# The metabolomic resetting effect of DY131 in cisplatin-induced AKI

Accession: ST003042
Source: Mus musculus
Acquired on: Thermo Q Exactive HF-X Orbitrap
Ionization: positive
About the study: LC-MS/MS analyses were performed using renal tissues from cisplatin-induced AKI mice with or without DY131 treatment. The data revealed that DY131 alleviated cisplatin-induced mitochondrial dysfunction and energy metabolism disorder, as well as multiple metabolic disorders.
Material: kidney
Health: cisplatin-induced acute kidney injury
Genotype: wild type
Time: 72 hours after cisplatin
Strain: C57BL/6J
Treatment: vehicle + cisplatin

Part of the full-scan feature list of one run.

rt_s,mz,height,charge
4,140.1,3.0e5,-
5,169.1,1.9e5,-
5,222.1,2.7e4,-
5,284.2,8.4e3,-
7,257.3,1.3e4,-
9,198.1,1.4e4,-
9,214.1,8.3e3,-
12,71.0,5.4e3,-
13,85.1,8.6e4,-
13,216.1,7.9e3,-
14,220.2,8.1e3,-
14,169.1,1.7e5,-
14,201.1,7.0e3,-
14,76.0,6.8e3,-
15,187.1,5.1e4,-
16,352.3,9.9e3,-
16,221.1,5.8e3,-
17,124.1,9.9e4,-
17,428.0,7.1e4,-
18,85.1,8.2e4,-
19,208.2,1.8e5,-
19,113.0,9.7e4,-
19,241.1,9.7e3,-
19,294.2,9.5e3,-
19,248.1,7.4e3,-
20,236.1,2.7e4,-
20,191.1,1.6e4,-
20,292.2,9.7e3,-
20,295.1,9.0e3,-
21,256.3,7.3e4,-
21,213.2,2.0e4,-
21,184.2,1.4e4,-
21,279.2,7.8e3,-
22,140.1,3.2e5,-
22,169.1,1.7e5,-
22,265.1,3.9e4,-
22,686.2,6.8e3,-
23,491.3,1.4e5,1
23,148.0,7.3e4,-
23,155.1,6.4e4,-
23,179.1,3.7e4,-
23,354.3,8.5e3,-
23,284.2,6.8e3,-
24,85.1,1.0e5,-
24,445.4,9.7e4,-
25,223.1,3.7e5,-
25,414.1,1.2e5,-
25,234.0,3.9e4,-
25,206.1,3.8e4,-
26,475.3,6.6e4,-
26,323.1,1.9e4,-
27,242.0,4.4e4,-
27,204.0,2.3e4,-
27,260.1,1.7e4,-
28,146.1,7.9e4,-
28,226.1,6.3e4,-
28,252.1,2.8e4,-
28,216.0,1.3e4,-
29,74.1,3.1e5,-
29,248.1,2.8e5,-
29,151.1,2.3e5,-
29,249.1,1.7e5,-
29,133.1,1.6e5,-
29,231.0,1.5e5,-
29,247.1,1.4e5,-
29,265.1,1.3e5,-
29,214.0,7.5e4,-
29,236.1,3.2e4,-
29,150.1,3.0e4,-
30,290.0,2.6e4,-
30,924.3,2.7e5,1
30,896.8,9.7e4,-
30,399.3,8.7e4,-
30,263.1,5.6e4,-
30,872.8,4.3e4,-
30,307.2,2.4e4,-
31,322.1,3.5e5,-
31,503.2,3.4e5,-
31,311.2,3.4e5,-
31,851.2,3.1e5,1
31,444.4,3.1e5,-
31,686.6,3.1e5,-
31,420.3,2.5e5,-
31,713.5,2.0e5,-
31,223.1,2.0e5,-
31,846.7,1.8e5,-
31,445.1,1.7e5,-
31,662.6,1.7e5,-
31,627.5,1.5e5,-
31,421.3,1.3e5,-
31,308.1,1.0e5,-
31,577.5,8.2e4,-
31,467.3,7.5e4,-
31,182.1,5.5e4,-
31,177.2,4.5e4,-
31,225.0,4.5e4,-
31,188.1,3.6e4,-
32,434.3,2.8e5,-
32,445.4,2.5e5,-
32,744.6,1.4e5,-
32,165.1,9.4e4,-
32,461.2,8.4e4,-
32,287.2,5.2e4,-
32,203.2,5.1e4,-
32,149.0,4.0e4,-
33,634.5,2.0e5,1
33,161.1,1.4e5,-
33,636.6,1.4e5,-
33,670.6,1.2e5,-
33,285.2,7.4e4,-
33,617.5,6.8e4,-
33,753.5,6.2e4,-
33,163.1,5.7e4,-
33,273.2,5.2e4,-
33,591.5,5.1e4,-
33,240.1,4.1e4,-
34,644.6,3.3e5,1
34,626.6,3.2e5,-
34,133.1,2.6e5,-
34,226.2,2.3e5,-
34,592.5,2.0e5,-
34,329.2,1.4e5,-
34,124.1,1.2e5,-
34,149.1,1.1e5,-
34,209.2,1.1e5,-
34,189.1,9.5e4,-
34,158.1,6.5e4,-
35,403.2,3.3e5,-
35,372.2,3.0e5,-
35,417.3,2.8e5,-
35,373.1,2.8e5,-
35,468.4,9.6e4,-
36,165.9,3.3e5,-
36,160.1,2.1e5,-
36,156.1,1.7e5,-
36,293.2,1.5e5,-
36,130.1,1.5e5,-
36,168.0,9.7e4,-
37,198.1,3.3e5,-
37,95.1,2.4e5,-
37,105.1,2.4e5,-
37,259.3,2.0e5,-
37,310.2,1.3e5,-
38,600.5,2.2e5,-
39,83.6,1.1e5,-
39,742.6,3.7e5,-
41,726.5,1.9e5,-
43,187.1,8.8e4,-
44,140.1,3.4e5,-
44,867.5,2.0e5,-
44,886.5,1.3e5,-
44,88.1,1.2e5,-
44,181.0,5.9e4,-
45,391.3,1.4e5,-
45,274.3,8.8e4,-
46,361.3,2.9e5,-
47,196.1,2.9e5,-
47,95.1,2.5e5,-
47,189.1,2.2e5,-
47,773.5,1.2e5,-
47,94.1,1.0e5,-
47,153.1,8.1e4,-
47,137.1,1.7e5,-
47,234.1,1.4e5,-
47,155.1,9.1e4,-
47,518.5,7.3e4,-
48,698.6,1.7e5,-
48,127.1,1.3e5,-
48,700.6,1.1e5,-
49,148.0,2.4e5,-
49,167.2,1.3e5,-
50,212.2,2.3e5,-
50,118.1,7.6e4,-
50,142.1,7.4e4,-
51,116.1,2.6e5,-
51,233.1,2.3e5,-
51,194.2,1.0e5,-
51,84.1,7.2e4,-
52,158.1,1.8e5,-
52,157.1,6.7e4,-
52,352.0,6.5e4,-
53,354.0,5.6e4,-
54,100.1,1.2e5,-
54,85.1,1.1e5,-
55,98.1,8.3e4,-
55,304.3,6.4e4,-
56,81.0,3.1e5,-
56,142.1,1.0e5,-
56,347.2,9.5e4,-
56,600.5,5.3e4,-
56,156.2,3.9e4,-
57,237.2,5.6e4,-
57,208.2,3.6e5,-
57,169.1,2.3e5,-
57,215.1,1.8e5,-
58,144.1,1.7e5,-
58,96.0,1.6e5,-
60,282.3,3.1e5,-
60,300.3,3.0e5,-
60,89.1,2.1e5,-
